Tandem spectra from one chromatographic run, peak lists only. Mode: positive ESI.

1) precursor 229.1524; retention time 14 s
m/z 70.0631 | rel 15
m/z 96.0786 | rel 5
m/z 112.0481 | rel 14
m/z 114.0525 | rel 9
m/z 114.0890 | rel 4
m/z 116.0680 | rel 3
m/z 124.0732 | rel 5
m/z 142.0837 | rel 100
m/z 143.0872 | rel 7
m/z 170.0787 | rel 4
m/z 229.1521 | rel 92

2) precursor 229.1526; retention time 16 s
m/z 70.0633 | rel 16
m/z 95.0220 | rel 5
m/z 96.0786 | rel 6
m/z 112.0482 | rel 56
m/z 113.0514 | rel 3
m/z 114.0530 | rel 10
m/z 114.0891 | rel 4
m/z 116.0679 | rel 4
m/z 124.0731 | rel 6
m/z 142.0839 | rel 100
m/z 143.0865 | rel 6
m/z 170.0791 | rel 3
m/z 229.1522 | rel 84

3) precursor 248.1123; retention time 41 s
m/z 79.0520 | rel 5
m/z 110.0325 | rel 4
m/z 134.0439 | rel 6
m/z 135.0280 | rel 22
m/z 151.0705 | rel 14
m/z 152.0545 | rel 100
m/z 153.0400 | rel 5
m/z 153.0573 | rel 5

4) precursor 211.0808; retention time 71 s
m/z 83.0571 | rel 8
m/z 84.9561 | rel 20
m/z 85.0374 | rel 15
m/z 99.0538 | rel 12
m/z 125.0555 | rel 7
m/z 126.0640 | rel 100
m/z 138.0270 | rel 6
m/z 139.0344 | rel 48
m/z 151.0591 | rel 9
m/z 152.0457 | rel 9
m/z 152.0645 | rel 12
m/z 153.0502 | rel 10
m/z 154.0587 | rel 56
m/z 167.0922 | rel 6
m/z 169.0679 | rel 8
m/z 196.0558 | rel 95
m/z 197.0594 | rel 9
m/z 211.0800 | rel 97

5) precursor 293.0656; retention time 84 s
m/z 120.0773 | rel 6
m/z 123.0416 | rel 100
m/z 124.0459 | rel 7
m/z 137.0563 | rel 5
m/z 144.0799 | rel 4
m/z 148.9892 | rel 4
m/z 160.9881 | rel 15
m/z 161.9951 | rel 4
m/z 165.0526 | rel 10
m/z 178.9973 | rel 13
m/z 181.0306 | rel 5
m/z 184.9888 | rel 9
m/z 197.0120 | rel 4
m/z 203.0007 | rel 32
m/z 221.0107 | rel 44
m/z 224.9983 | rel 5
m/z 239.0193 | rel 23
m/z 257.0278 | rel 6

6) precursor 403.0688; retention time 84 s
m/z 123.0428 | rel 4
m/z 160.9889 | rel 7
m/z 179.0000 | rel 10
m/z 184.9893 | rel 12
m/z 187.1043 | rel 5
m/z 197.0126 | rel 4
m/z 202.9986 | rel 53
m/z 204.0020 | rel 6
m/z 221.0097 | rel 100
m/z 222.0149 | rel 7
m/z 239.0207 | rel 70
m/z 240.0255 | rel 8
m/z 244.1178 | rel 4
m/z 253.0903 | rel 4
m/z 257.0327 | rel 24

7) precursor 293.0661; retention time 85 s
m/z 123.0421 | rel 100
m/z 124.0435 | rel 9
m/z 137.0581 | rel 15
m/z 160.9891 | rel 24
m/z 165.0521 | rel 8
m/z 175.0051 | rel 4
m/z 178.9991 | rel 11
m/z 181.0324 | rel 5
m/z 184.9908 | rel 8
m/z 191.0262 | rel 5
m/z 197.0116 | rel 6
m/z 202.9998 | rel 50
m/z 203.9995 | rel 6
m/z 209.0378 | rel 4
m/z 221.0107 | rel 37
m/z 222.0171 | rel 4
m/z 239.0219 | rel 25
m/z 257.0316 | rel 9

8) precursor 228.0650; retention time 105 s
m/z 117.0526 | rel 7
m/z 118.0631 | rel 6
m/z 128.9354 | rel 5
m/z 130.0636 | rel 26
m/z 143.0711 | rel 43
m/z 144.0764 | rel 13
m/z 147.0417 | rel 6
m/z 154.0622 | rel 14
m/z 155.0704 | rel 8
m/z 156.0778 | rel 18
m/z 157.0856 | rel 14
m/z 158.0940 | rel 100
m/z 168.0784 | rel 34
m/z 169.0842 | rel 7
m/z 170.0597 | rel 7
m/z 188.0673 | rel 7
m/z 212.0374 | rel 7
m/z 213.0544 | rel 7

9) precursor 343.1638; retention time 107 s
m/z 70.0640 | rel 4
m/z 86.0934 | rel 6
m/z 116.0676 | rel 5
m/z 129.0991 | rel 6
m/z 141.1004 | rel 4
m/z 155.1155 | rel 15
m/z 156.0971 | rel 4
m/z 187.0730 | rel 4
m/z 195.0886 | rel 7
m/z 200.1375 | rel 7
m/z 201.1220 | rel 5
m/z 208.0966 | rel 4
m/z 223.0852 | rel 4
m/z 239.1145 | rel 5
m/z 267.1092 | rel 20
m/z 268.1161 | rel 18
m/z 299.1392 | rel 11
m/z 343.1632 | rel 100

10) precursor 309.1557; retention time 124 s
m/z 129.0245 | rel 50
m/z 151.0375 | rel 30
m/z 153.0524 | rel 7
m/z 160.0477 | rel 6
m/z 164.0460 | rel 6
m/z 169.0506 | rel 7
m/z 173.0513 | rel 25
m/z 181.0475 | rel 69
m/z 182.0507 | rel 10
m/z 214.0620 | rel 10
m/z 225.0734 | rel 71
m/z 226.0751 | rel 6
m/z 231.0638 | rel 35
m/z 232.0708 | rel 7
m/z 260.0687 | rel 19
m/z 275.0901 | rel 100
m/z 276.0925 | rel 20
m/z 280.1229 | rel 15

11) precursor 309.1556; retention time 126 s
m/z 129.0242 | rel 50
m/z 146.0348 | rel 7
m/z 151.0382 | rel 20
m/z 173.0501 | rel 20
m/z 181.0478 | rel 71
m/z 182.0493 | rel 9
m/z 188.0450 | rel 5
m/z 225.0741 | rel 62
m/z 226.0793 | rel 9
m/z 231.0619 | rel 33
m/z 242.0579 | rel 7
m/z 247.0689 | rel 5
m/z 259.0613 | rel 5
m/z 260.0663 | rel 8
m/z 261.0687 | rel 5
m/z 275.0899 | rel 100
m/z 276.0928 | rel 18
m/z 280.1195 | rel 8

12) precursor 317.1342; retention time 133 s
m/z 102.0893 | rel 3
m/z 111.0438 | rel 2
m/z 134.0443 | rel 5
m/z 151.0704 | rel 49
m/z 152.0722 | rel 5
m/z 173.1263 | rel 4
m/z 189.0863 | rel 100
m/z 190.0887 | rel 11
m/z 207.0958 | rel 4
m/z 261.1073 | rel 11
m/z 299.1213 | rel 3

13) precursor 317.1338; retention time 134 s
m/z 134.0428 | rel 4
m/z 147.0638 | rel 2
m/z 151.0703 | rel 43
m/z 152.0726 | rel 3
m/z 189.0862 | rel 100
m/z 190.0884 | rel 10
m/z 207.0960 | rel 4
m/z 261.1081 | rel 12
m/z 299.1232 | rel 2

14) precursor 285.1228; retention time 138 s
m/z 134.0432 | rel 4
m/z 146.0596 | rel 4
m/z 149.0804 | rel 4
m/z 150.0623 | rel 11
m/z 174.0734 | rel 11
m/z 191.1017 | rel 100
m/z 192.1036 | rel 6

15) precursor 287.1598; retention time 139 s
m/z 79.0519 | rel 2
m/z 134.0427 | rel 2
m/z 150.0630 | rel 14
m/z 164.0910 | rel 2
m/z 174.0752 | rel 10
m/z 191.1016 | rel 100
m/z 192.1042 | rel 9
m/z 287.1593 | rel 5

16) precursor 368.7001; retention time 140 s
m/z 84.0820 | rel 4
m/z 86.0946 | rel 3
m/z 120.0784 | rel 9
m/z 141.0688 | rel 3
m/z 150.0634 | rel 12
m/z 151.9850 | rel 4
m/z 174.0790 | rel 4
m/z 177.0989 | rel 5
m/z 191.1019 | rel 100
m/z 192.1045 | rel 13
m/z 215.1326 | rel 4
m/z 223.0567 | rel 7
m/z 274.1548 | rel 3
m/z 287.1591 | rel 23
m/z 367.1167 | rel 4

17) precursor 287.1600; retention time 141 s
m/z 79.0524 | rel 3
m/z 134.0441 | rel 4
m/z 149.0803 | rel 2
m/z 150.0627 | rel 17
m/z 164.0909 | rel 2
m/z 174.0749 | rel 11
m/z 191.1018 | rel 100
m/z 192.1043 | rel 8
m/z 287.1598 | rel 4

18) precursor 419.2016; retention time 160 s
m/z 84.0792 | rel 4
m/z 117.0526 | rel 6
m/z 120.0777 | rel 6
m/z 136.0745 | rel 4
m/z 151.0702 | rel 30
m/z 177.0868 | rel 4
m/z 189.0867 | rel 100
m/z 190.0892 | rel 8
m/z 191.1011 | rel 16
m/z 207.0952 | rel 5
m/z 215.1031 | rel 15
m/z 217.1189 | rel 7
m/z 247.1285 | rel 8
m/z 249.1106 | rel 4
m/z 285.1381 | rel 6
m/z 287.1212 | rel 7
m/z 301.1400 | rel 13
m/z 305.1342 | rel 10

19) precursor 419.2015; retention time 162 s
m/z 99.0412 | rel 4
m/z 117.0518 | rel 4
m/z 174.0760 | rel 3
m/z 189.0867 | rel 9
m/z 191.1018 | rel 100
m/z 192.1044 | rel 12
m/z 207.0972 | rel 4
m/z 217.1180 | rel 53
m/z 218.1210 | rel 6
m/z 241.1171 | rel 8
m/z 285.1387 | rel 3
m/z 289.1385 | rel 5
m/z 301.1384 | rel 77
m/z 302.1419 | rel 12
m/z 327.1536 | rel 13
m/z 328.1584 | rel 3
m/z 399.1762 | rel 4
m/z 417.1873 | rel 3

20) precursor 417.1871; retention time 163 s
m/z 99.0414 | rel 3
m/z 117.0525 | rel 3
m/z 150.0621 | rel 2
m/z 174.0757 | rel 3
m/z 191.1018 | rel 100
m/z 192.1042 | rel 11
m/z 217.1175 | rel 36
m/z 218.1207 | rel 4
m/z 241.1183 | rel 6
m/z 253.1174 | rel 3
m/z 289.1388 | rel 4
m/z 301.1385 | rel 65
m/z 302.1422 | rel 11
m/z 327.1548 | rel 14
m/z 328.1581 | rel 3
m/z 399.1768 | rel 7
m/z 417.1877 | rel 3

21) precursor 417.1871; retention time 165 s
m/z 99.0419 | rel 2
m/z 117.0522 | rel 2
m/z 174.0750 | rel 2
m/z 191.1019 | rel 100
m/z 192.1040 | rel 12
m/z 217.1176 | rel 34
m/z 218.1202 | rel 5
m/z 241.1182 | rel 5
m/z 245.1119 | rel 3
m/z 253.1175 | rel 2
m/z 289.1392 | rel 5
m/z 301.1388 | rel 58
m/z 302.1414 | rel 10
m/z 307.1486 | rel 2
m/z 327.1551 | rel 9
m/z 328.1580 | rel 2
m/z 399.1757 | rel 7
m/z 417.1864 | rel 6

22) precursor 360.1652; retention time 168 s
m/z 71.0473 | rel 13
m/z 110.0691 | rel 12
m/z 120.0769 | rel 20
m/z 129.1004 | rel 7
m/z 130.0845 | rel 9
m/z 136.0727 | rel 10
m/z 137.0216 | rel 21
m/z 152.0695 | rel 13
m/z 193.0742 | rel 9
m/z 216.1215 | rel 8
m/z 219.0858 | rel 52
m/z 229.1484 | rel 9
m/z 262.1268 | rel 78
m/z 263.1314 | rel 10
m/z 271.0605 | rel 8
m/z 299.0529 | rel 44
m/z 300.0576 | rel 10
m/z 360.1641 | rel 100

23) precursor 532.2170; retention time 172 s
m/z 86.0932 | rel 3
m/z 231.0615 | rel 3
m/z 237.0879 | rel 4
m/z 265.0858 | rel 7
m/z 275.0905 | rel 12
m/z 293.0779 | rel 4
m/z 294.0808 | rel 3
m/z 297.1083 | rel 7
m/z 298.1147 | rel 2
m/z 301.1396 | rel 2
m/z 325.1062 | rel 11
m/z 342.1109 | rel 4
m/z 343.1177 | rel 4
m/z 473.0867 | rel 3
m/z 473.1432 | rel 100
m/z 474.1490 | rel 26
m/z 475.1516 | rel 3
m/z 532.2147 | rel 10

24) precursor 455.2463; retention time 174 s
m/z 83.0485 | rel 15
m/z 87.0417 | rel 59
m/z 89.0577 | rel 100
m/z 99.0413 | rel 58
m/z 111.0420 | rel 82
m/z 125.0565 | rel 20
m/z 131.0673 | rel 19
m/z 133.0835 | rel 98
m/z 151.0950 | rel 18
m/z 155.0679 | rel 60
m/z 173.0771 | rel 20
m/z 175.0943 | rel 23
m/z 177.1107 | rel 16
m/z 199.0750 | rel 15
m/z 199.0911 | rel 15
m/z 243.1197 | rel 14
m/z 287.1472 | rel 17
m/z 455.2464 | rel 20

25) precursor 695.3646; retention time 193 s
m/z 89.0565 | rel 4
m/z 133.0814 | rel 9
m/z 177.1116 | rel 6
m/z 187.1059 | rel 5
m/z 222.1111 | rel 39
m/z 223.1159 | rel 5
m/z 285.1136 | rel 5
m/z 293.1835 | rel 20
m/z 294.1880 | rel 6
m/z 443.1090 | rel 7
m/z 457.2339 | rel 4
m/z 531.3206 | rel 5
m/z 547.3286 | rel 6
m/z 613.1602 | rel 23
m/z 614.1649 | rel 7
m/z 693.2211 | rel 4
m/z 693.2808 | rel 4
m/z 695.3637 | rel 100

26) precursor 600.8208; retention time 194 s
m/z 87.0410 | rel 28
m/z 89.0574 | rel 74
m/z 99.0423 | rel 35
m/z 111.0412 | rel 34
m/z 125.0574 | rel 19
m/z 129.0531 | rel 18
m/z 131.0673 | rel 15
m/z 133.0832 | rel 100
m/z 155.0681 | rel 73
m/z 173.0779 | rel 13
m/z 177.1098 | rel 49
m/z 199.0946 | rel 26
m/z 243.1186 | rel 19
m/z 261.1299 | rel 29
m/z 287.1447 | rel 17
m/z 305.1564 | rel 47
m/z 587.3232 | rel 97
m/z 588.3265 | rel 14

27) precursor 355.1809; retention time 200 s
m/z 123.0444 | rel 39
m/z 133.0842 | rel 32
m/z 174.0975 | rel 31
m/z 184.0822 | rel 28
m/z 189.0430 | rel 29
m/z 195.0583 | rel 31
m/z 205.0087 | rel 30
m/z 217.0986 | rel 33
m/z 233.0725 | rel 48
m/z 304.1390 | rel 29
m/z 317.1607 | rel 41
m/z 330.6593 | rel 75
m/z 335.1494 | rel 45
m/z 339.1188 | rel 36
m/z 347.1689 | rel 37
m/z 352.6710 | rel 100
m/z 353.1870 | rel 46
m/z 355.1781 | rel 75

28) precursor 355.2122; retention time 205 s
m/z 89.0574 | rel 66
m/z 99.0417 | rel 44
m/z 139.0501 | rel 27
m/z 145.0150 | rel 47
m/z 161.0628 | rel 69
m/z 189.0404 | rel 53
m/z 207.0519 | rel 37
m/z 233.0667 | rel 90
m/z 251.0792 | rel 32
m/z 261.1282 | rel 31
m/z 277.0918 | rel 58
m/z 282.1203 | rel 29
m/z 303.1385 | rel 45
m/z 305.1555 | rel 39
m/z 313.1385 | rel 30
m/z 331.1690 | rel 46
m/z 335.1514 | rel 100
m/z 347.1652 | rel 46

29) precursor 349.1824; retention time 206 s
m/z 69.0310 | rel 28
m/z 89.0579 | rel 59
m/z 99.0425 | rel 52
m/z 111.0419 | rel 37
m/z 112.0435 | rel 17
m/z 131.0696 | rel 16
m/z 133.0815 | rel 31
m/z 137.0570 | rel 20
m/z 175.0536 | rel 20
m/z 259.1127 | rel 20
m/z 261.1286 | rel 68
m/z 287.1414 | rel 32
m/z 303.1370 | rel 62
m/z 304.1436 | rel 19
m/z 305.1554 | rel 100
m/z 331.1711 | rel 71
m/z 347.1644 | rel 59
m/z 349.1795 | rel 60

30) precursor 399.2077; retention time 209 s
m/z 89.0577 | rel 16
m/z 99.0407 | rel 9
m/z 133.0835 | rel 12
m/z 173.0782 | rel 8
m/z 207.0508 | rel 10
m/z 217.1013 | rel 8
m/z 233.0667 | rel 16
m/z 261.1274 | rel 14
m/z 277.0937 | rel 9
m/z 305.1553 | rel 11
m/z 331.1680 | rel 10
m/z 349.1821 | rel 20
m/z 361.1799 | rel 12
m/z 393.2065 | rel 31
m/z 396.1971 | rel 12
m/z 396.7011 | rel 20
m/z 397.1971 | rel 12
m/z 399.2053 | rel 100

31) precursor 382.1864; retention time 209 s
m/z 69.0309 | rel 3
m/z 89.0570 | rel 9
m/z 99.0416 | rel 8
m/z 111.0406 | rel 4
m/z 133.0844 | rel 5
m/z 233.0682 | rel 3
m/z 261.1284 | rel 6
m/z 287.1417 | rel 3
m/z 303.1392 | rel 8
m/z 305.1531 | rel 8
m/z 331.1713 | rel 8
m/z 347.1653 | rel 11
m/z 349.1801 | rel 10
m/z 375.1951 | rel 6
m/z 379.1780 | rel 3
m/z 379.6798 | rel 9
m/z 380.1801 | rel 3
m/z 382.1859 | rel 100

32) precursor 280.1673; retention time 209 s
m/z 115.0519 | rel 4
m/z 153.0681 | rel 17
m/z 190.0769 | rel 4
m/z 191.0819 | rel 29
m/z 192.0882 | rel 4
m/z 202.0737 | rel 3
m/z 203.0822 | rel 7
m/z 204.0899 | rel 6
m/z 205.0981 | rel 17
m/z 215.0838 | rel 48
m/z 216.0909 | rel 100
m/z 217.0923 | rel 19
m/z 228.0867 | rel 3
m/z 229.0974 | rel 10
m/z 230.1062 | rel 5
m/z 231.1129 | rel 32
m/z 232.1213 | rel 5
m/z 262.1586 | rel 7

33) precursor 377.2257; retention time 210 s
m/z 69.0313 | rel 54
m/z 87.0419 | rel 53
m/z 89.0579 | rel 89
m/z 99.0415 | rel 96
m/z 133.0830 | rel 85
m/z 145.0152 | rel 42
m/z 161.0626 | rel 42
m/z 189.0414 | rel 51
m/z 233.0680 | rel 68
m/z 259.1116 | rel 43
m/z 277.0936 | rel 56
m/z 303.1389 | rel 56
m/z 305.1536 | rel 100
m/z 331.1703 | rel 74
m/z 347.1655 | rel 90
m/z 349.1811 | rel 96
m/z 357.1641 | rel 76
m/z 375.1980 | rel 80

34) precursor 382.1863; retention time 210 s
m/z 83.0465 | rel 3
m/z 89.0573 | rel 7
m/z 99.0422 | rel 6
m/z 133.0837 | rel 3
m/z 189.0405 | rel 3
m/z 233.0660 | rel 5
m/z 259.1121 | rel 3
m/z 261.1278 | rel 4
m/z 287.1412 | rel 3
m/z 303.1384 | rel 8
m/z 305.1534 | rel 9
m/z 331.1693 | rel 7
m/z 347.1638 | rel 10
m/z 349.1814 | rel 8
m/z 357.6628 | rel 3
m/z 375.1949 | rel 8
m/z 379.6778 | rel 7
m/z 382.1853 | rel 100

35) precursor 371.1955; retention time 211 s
m/z 69.0306 | rel 31
m/z 83.0462 | rel 37
m/z 87.0410 | rel 72
m/z 89.0575 | rel 84
m/z 99.0425 | rel 100
m/z 111.0398 | rel 48
m/z 133.0838 | rel 55
m/z 155.0675 | rel 32
m/z 217.1022 | rel 32
m/z 248.0255 | rel 33
m/z 261.1280 | rel 38
m/z 287.1470 | rel 40
m/z 303.1419 | rel 63
m/z 305.1536 | rel 93
m/z 331.1716 | rel 66
m/z 341.0986 | rel 25
m/z 347.1656 | rel 97
m/z 349.1805 | rel 98

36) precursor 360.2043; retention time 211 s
m/z 86.0939 | rel 27
m/z 87.0430 | rel 24
m/z 89.0573 | rel 100
m/z 99.0408 | rel 22
m/z 133.0828 | rel 86
m/z 145.0149 | rel 36
m/z 177.1094 | rel 60
m/z 189.0410 | rel 41
m/z 196.0833 | rel 21
m/z 206.1156 | rel 18
m/z 207.0518 | rel 31
m/z 218.0950 | rel 30
m/z 233.0671 | rel 76
m/z 240.1084 | rel 18
m/z 251.0765 | rel 20
m/z 277.0956 | rel 37
m/z 321.1208 | rel 22
m/z 337.1684 | rel 28

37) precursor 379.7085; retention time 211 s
m/z 69.0275 | rel 57
m/z 86.0938 | rel 47
m/z 89.0584 | rel 50
m/z 99.0413 | rel 93
m/z 124.0740 | rel 56
m/z 133.0825 | rel 47
m/z 139.0442 | rel 50
m/z 148.0714 | rel 59
m/z 177.0752 | rel 63
m/z 180.0990 | rel 57
m/z 183.0727 | rel 46
m/z 189.0388 | rel 45
m/z 206.0862 | rel 45
m/z 236.0363 | rel 50
m/z 257.1233 | rel 47
m/z 305.1526 | rel 100
m/z 331.1694 | rel 80
m/z 349.1867 | rel 83

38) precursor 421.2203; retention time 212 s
m/z 89.0575 | rel 11
m/z 133.0833 | rel 8
m/z 145.0145 | rel 4
m/z 217.1010 | rel 4
m/z 233.0679 | rel 5
m/z 261.1282 | rel 6
m/z 305.1545 | rel 7
m/z 317.1555 | rel 5
m/z 349.1789 | rel 11
m/z 361.1812 | rel 8
m/z 393.2074 | rel 15
m/z 396.1984 | rel 5
m/z 396.7012 | rel 3
m/z 405.2076 | rel 12
m/z 418.2111 | rel 18
m/z 418.7136 | rel 19
m/z 419.2152 | rel 6
m/z 421.2194 | rel 100

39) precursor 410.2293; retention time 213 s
m/z 87.0424 | rel 23
m/z 89.0568 | rel 100
m/z 99.0416 | rel 22
m/z 101.0574 | rel 22
m/z 120.0779 | rel 30
m/z 133.0830 | rel 84
m/z 145.0807 | rel 22
m/z 177.1114 | rel 19
m/z 217.1003 | rel 22
m/z 261.1303 | rel 26
m/z 272.1343 | rel 19
m/z 305.1540 | rel 48
m/z 317.1546 | rel 28
m/z 349.1812 | rel 69
m/z 350.1810 | rel 24
m/z 361.1803 | rel 46
m/z 393.2075 | rel 71
m/z 405.2073 | rel 81

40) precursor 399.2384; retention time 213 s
m/z 69.0310 | rel 28
m/z 87.0414 | rel 33
m/z 89.0576 | rel 100
m/z 99.0415 | rel 44
m/z 111.0419 | rel 31
m/z 133.0832 | rel 89
m/z 233.0663 | rel 46
m/z 261.1279 | rel 43
m/z 277.0934 | rel 29
m/z 303.1382 | rel 47
m/z 305.1541 | rel 49
m/z 331.1707 | rel 54
m/z 347.1642 | rel 72
m/z 349.1807 | rel 63
m/z 375.1947 | rel 51
m/z 379.1776 | rel 41
m/z 391.1920 | rel 90
m/z 393.2070 | rel 70

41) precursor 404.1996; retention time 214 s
m/z 89.0572 | rel 7
m/z 99.0418 | rel 6
m/z 133.0828 | rel 4
m/z 233.0686 | rel 3
m/z 259.1123 | rel 3
m/z 261.1266 | rel 4
m/z 287.1439 | rel 3
m/z 303.1393 | rel 5
m/z 305.1539 | rel 6
m/z 331.1687 | rel 6
m/z 347.1654 | rel 8
m/z 349.1787 | rel 6
m/z 375.1967 | rel 4
m/z 391.1909 | rel 8
m/z 393.2056 | rel 6
m/z 401.1916 | rel 3
m/z 401.6921 | rel 6
m/z 404.1992 | rel 100

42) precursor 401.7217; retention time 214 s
m/z 69.0307 | rel 28
m/z 87.0415 | rel 30
m/z 89.0568 | rel 78
m/z 99.0412 | rel 53
m/z 111.0418 | rel 33
m/z 133.0836 | rel 78
m/z 233.0666 | rel 31
m/z 261.1272 | rel 35
m/z 287.1436 | rel 33
m/z 303.1375 | rel 60
m/z 305.1527 | rel 83
m/z 331.1709 | rel 55
m/z 347.1644 | rel 69
m/z 349.1801 | rel 67
m/z 375.1964 | rel 67
m/z 391.1917 | rel 100
m/z 392.1968 | rel 30
m/z 393.2052 | rel 64

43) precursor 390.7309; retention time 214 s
m/z 69.0315 | rel 38
m/z 83.0477 | rel 24
m/z 87.0414 | rel 53
m/z 89.0573 | rel 100
m/z 99.0417 | rel 73
m/z 111.0418 | rel 42
m/z 129.0521 | rel 20
m/z 133.0830 | rel 49
m/z 155.0669 | rel 23
m/z 177.1080 | rel 22
m/z 261.1305 | rel 26
m/z 287.1448 | rel 29
m/z 303.1376 | rel 33
m/z 305.1554 | rel 26
m/z 331.1717 | rel 28
m/z 347.1636 | rel 66
m/z 349.1797 | rel 44
m/z 375.1959 | rel 47

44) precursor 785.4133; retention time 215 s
m/z 785.4132 | rel 100

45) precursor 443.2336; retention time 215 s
m/z 89.0576 | rel 7
m/z 133.0828 | rel 6
m/z 233.0685 | rel 2
m/z 261.1288 | rel 5
m/z 305.1532 | rel 8
m/z 317.1553 | rel 3
m/z 349.1815 | rel 8
m/z 361.1828 | rel 4
m/z 393.2064 | rel 11
m/z 405.2064 | rel 8
m/z 418.2122 | rel 3
m/z 418.7118 | rel 3
m/z 437.2333 | rel 9
m/z 438.2344 | rel 2
m/z 440.2232 | rel 15
m/z 440.7255 | rel 11
m/z 441.2282 | rel 3
m/z 443.2328 | rel 100

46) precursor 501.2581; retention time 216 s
m/z 87.0418 | rel 3
m/z 89.0574 | rel 10
m/z 111.0414 | rel 4
m/z 133.0830 | rel 12
m/z 155.0673 | rel 5
m/z 173.0762 | rel 3
m/z 177.1082 | rel 3
m/z 217.1017 | rel 6
m/z 261.1284 | rel 4
m/z 305.1539 | rel 7
m/z 349.1808 | rel 9
m/z 393.2064 | rel 9
m/z 437.2357 | rel 6
m/z 481.2603 | rel 3
m/z 498.2483 | rel 24
m/z 498.7500 | rel 15
m/z 499.2522 | rel 8
m/z 501.2565 | rel 100

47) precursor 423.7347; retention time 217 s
m/z 87.0413 | rel 28
m/z 89.0570 | rel 100
m/z 99.0411 | rel 73
m/z 111.0414 | rel 31
m/z 133.0837 | rel 86
m/z 155.0677 | rel 26
m/z 177.1089 | rel 31
m/z 180.0990 | rel 50
m/z 261.1287 | rel 35
m/z 303.1378 | rel 37
m/z 305.1541 | rel 57
m/z 331.1715 | rel 42
m/z 347.1659 | rel 62
m/z 349.1815 | rel 79
m/z 375.1971 | rel 54
m/z 391.1904 | rel 87
m/z 393.2063 | rel 60
m/z 419.2232 | rel 39

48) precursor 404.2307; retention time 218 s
m/z 69.0310 | rel 21
m/z 73.0264 | rel 17
m/z 83.0458 | rel 23
m/z 87.0415 | rel 60
m/z 89.0576 | rel 100
m/z 99.0418 | rel 71
m/z 100.0478 | rel 23
m/z 111.0421 | rel 56
m/z 122.0629 | rel 35
m/z 125.0574 | rel 33
m/z 129.0524 | rel 22
m/z 133.0833 | rel 86
m/z 137.0576 | rel 16
m/z 144.0755 | rel 17
m/z 155.0671 | rel 44
m/z 225.0412 | rel 25
m/z 261.1019 | rel 16
m/z 393.2058 | rel 16

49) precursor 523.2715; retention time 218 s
m/z 89.0568 | rel 5
m/z 133.0836 | rel 6
m/z 155.0673 | rel 2
m/z 173.0772 | rel 2
m/z 177.1097 | rel 2
m/z 217.1026 | rel 4
m/z 261.1277 | rel 4
m/z 305.1544 | rel 4
m/z 349.1810 | rel 5
m/z 393.2073 | rel 5
m/z 437.2345 | rel 3
m/z 498.2479 | rel 3
m/z 498.7491 | rel 2
m/z 520.2621 | rel 22
m/z 520.7626 | rel 15
m/z 521.2653 | rel 9
m/z 521.7667 | rel 2
m/z 523.2695 | rel 100

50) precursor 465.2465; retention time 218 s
m/z 89.0570 | rel 6
m/z 133.0830 | rel 5
m/z 233.0658 | rel 2
m/z 261.1278 | rel 3
m/z 305.1544 | rel 4
m/z 349.1814 | rel 6
m/z 361.1804 | rel 3
m/z 393.2070 | rel 7
m/z 394.2107 | rel 2
m/z 405.2067 | rel 3
m/z 437.2341 | rel 7
m/z 440.2258 | rel 2
m/z 440.7256 | rel 2
m/z 449.2348 | rel 5
m/z 462.2375 | rel 16
m/z 462.7391 | rel 9
m/z 463.2415 | rel 4
m/z 465.2461 | rel 100

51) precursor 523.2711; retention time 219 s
m/z 89.0573 | rel 6
m/z 111.0415 | rel 2
m/z 133.0837 | rel 6
m/z 155.0680 | rel 2
m/z 173.0749 | rel 2
m/z 217.1024 | rel 4
m/z 261.1285 | rel 4
m/z 305.1532 | rel 3
m/z 349.1801 | rel 6
m/z 393.2078 | rel 6
m/z 437.2337 | rel 5
m/z 481.2605 | rel 2
m/z 498.2465 | rel 2
m/z 520.2614 | rel 18
m/z 520.7626 | rel 12
m/z 521.2661 | rel 7
m/z 521.7665 | rel 2
m/z 523.2695 | rel 100

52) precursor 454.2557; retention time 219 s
m/z 89.0572 | rel 100
m/z 101.0569 | rel 20
m/z 133.0831 | rel 100
m/z 145.0830 | rel 26
m/z 177.1093 | rel 25
m/z 217.1008 | rel 18
m/z 261.1288 | rel 19
m/z 305.1546 | rel 47
m/z 317.1568 | rel 16
m/z 349.1797 | rel 59
m/z 350.1832 | rel 13
m/z 361.1803 | rel 38
m/z 393.2073 | rel 85
m/z 405.2049 | rel 56
m/z 437.2340 | rel 73
m/z 438.2367 | rel 19
m/z 449.2318 | rel 51
m/z 450.2393 | rel 16

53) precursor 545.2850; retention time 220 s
m/z 89.0576 | rel 7
m/z 111.0415 | rel 2
m/z 133.0831 | rel 6
m/z 155.0670 | rel 2
m/z 173.0759 | rel 2
m/z 177.1098 | rel 2
m/z 217.1013 | rel 4
m/z 261.1281 | rel 3
m/z 305.1541 | rel 3
m/z 349.1808 | rel 4
m/z 393.2069 | rel 5
m/z 437.2358 | rel 3
m/z 520.2618 | rel 3
m/z 542.2747 | rel 23
m/z 542.7764 | rel 16
m/z 543.2779 | rel 8
m/z 543.7803 | rel 3
m/z 545.2827 | rel 100

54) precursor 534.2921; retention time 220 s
m/z 87.0422 | rel 22
m/z 89.0572 | rel 89
m/z 111.0414 | rel 24
m/z 133.0833 | rel 100
m/z 155.0676 | rel 21
m/z 173.0758 | rel 24
m/z 177.1094 | rel 23
m/z 199.0927 | rel 20
m/z 217.1012 | rel 45
m/z 243.1197 | rel 16
m/z 261.1285 | rel 49
m/z 305.1529 | rel 61
m/z 349.1798 | rel 71
m/z 393.2081 | rel 61
m/z 437.2328 | rel 42
m/z 477.2307 | rel 15
m/z 481.2604 | rel 15
m/z 521.2557 | rel 17

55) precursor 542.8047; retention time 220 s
m/z 87.0416 | rel 19
m/z 89.0573 | rel 84
m/z 111.0409 | rel 28
m/z 133.0834 | rel 100
m/z 155.0674 | rel 23
m/z 173.0760 | rel 25
m/z 177.1093 | rel 30
m/z 199.0933 | rel 16
m/z 217.1018 | rel 39
m/z 261.1284 | rel 52
m/z 287.1459 | rel 17
m/z 305.1549 | rel 48
m/z 349.1807 | rel 55
m/z 393.2069 | rel 69
m/z 437.2328 | rel 43
m/z 520.2642 | rel 35
m/z 520.7630 | rel 20
m/z 521.2579 | rel 25

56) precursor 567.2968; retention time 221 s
m/z 87.0413 | rel 2
m/z 89.0574 | rel 5
m/z 133.0833 | rel 6
m/z 177.1089 | rel 2
m/z 217.1015 | rel 2
m/z 261.1281 | rel 3
m/z 305.1544 | rel 3
m/z 349.1795 | rel 3
m/z 393.2074 | rel 6
m/z 437.2346 | rel 4
m/z 481.2597 | rel 3
m/z 525.2860 | rel 1
m/z 542.2721 | rel 1
m/z 564.2874 | rel 17
m/z 564.7908 | rel 11
m/z 565.2892 | rel 7
m/z 565.7889 | rel 2
m/z 567.2964 | rel 100

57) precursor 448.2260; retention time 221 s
m/z 89.0575 | rel 4
m/z 99.0419 | rel 3
m/z 111.0410 | rel 2
m/z 133.0824 | rel 2
m/z 303.1379 | rel 2
m/z 305.1547 | rel 2
m/z 331.1710 | rel 2
m/z 347.1653 | rel 3
m/z 349.1816 | rel 3
m/z 375.1969 | rel 2
m/z 391.1927 | rel 4
m/z 393.2064 | rel 4
m/z 419.2222 | rel 2
m/z 435.2184 | rel 3
m/z 437.2331 | rel 4
m/z 445.2171 | rel 5
m/z 445.7188 | rel 3
m/z 448.2253 | rel 100

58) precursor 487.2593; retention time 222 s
m/z 89.0573 | rel 5
m/z 110.0686 | rel 2
m/z 133.0829 | rel 4
m/z 261.1296 | rel 2
m/z 305.1534 | rel 3
m/z 349.1791 | rel 5
m/z 361.1806 | rel 3
m/z 393.2061 | rel 7
m/z 405.2065 | rel 4
m/z 437.2322 | rel 6
m/z 449.2309 | rel 4
m/z 462.2388 | rel 2
m/z 481.2597 | rel 5
m/z 484.2509 | rel 14
m/z 484.2942 | rel 3
m/z 484.7531 | rel 9
m/z 485.2534 | rel 3
m/z 487.2587 | rel 100

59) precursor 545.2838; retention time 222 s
m/z 89.0573 | rel 10
m/z 111.0410 | rel 3
m/z 133.0830 | rel 12
m/z 137.0565 | rel 3
m/z 155.0679 | rel 3
m/z 177.1087 | rel 3
m/z 199.0934 | rel 3
m/z 217.1024 | rel 3
m/z 261.1284 | rel 3
m/z 305.1567 | rel 3
m/z 349.1808 | rel 4
m/z 393.2059 | rel 6
m/z 437.2325 | rel 5
m/z 481.2603 | rel 3
m/z 542.2745 | rel 18
m/z 542.7756 | rel 10
m/z 543.2772 | rel 6
m/z 545.2825 | rel 100

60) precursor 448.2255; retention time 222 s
m/z 87.0399 | rel 3
m/z 89.0566 | rel 7
m/z 99.0404 | rel 3
m/z 133.0844 | rel 6
m/z 180.0960 | rel 6
m/z 199.0961 | rel 3
m/z 305.1558 | rel 5
m/z 331.1689 | rel 4
m/z 347.1637 | rel 3
m/z 349.1808 | rel 5
m/z 375.1955 | rel 3
m/z 391.1889 | rel 6
m/z 393.1984 | rel 4
m/z 419.2198 | rel 3
m/z 435.2216 | rel 5
m/z 445.2166 | rel 4
m/z 445.7140 | rel 5
m/z 448.2247 | rel 100

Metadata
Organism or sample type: Homo sapiens
Instrument: maXis
Preparation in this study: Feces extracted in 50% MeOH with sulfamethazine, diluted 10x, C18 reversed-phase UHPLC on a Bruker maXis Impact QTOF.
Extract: 50% methanol
Treatment: no buffer
Clinical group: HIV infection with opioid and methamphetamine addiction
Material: feces
Method: C18 RP-UHPLC, Bruker maXis Impact
Project: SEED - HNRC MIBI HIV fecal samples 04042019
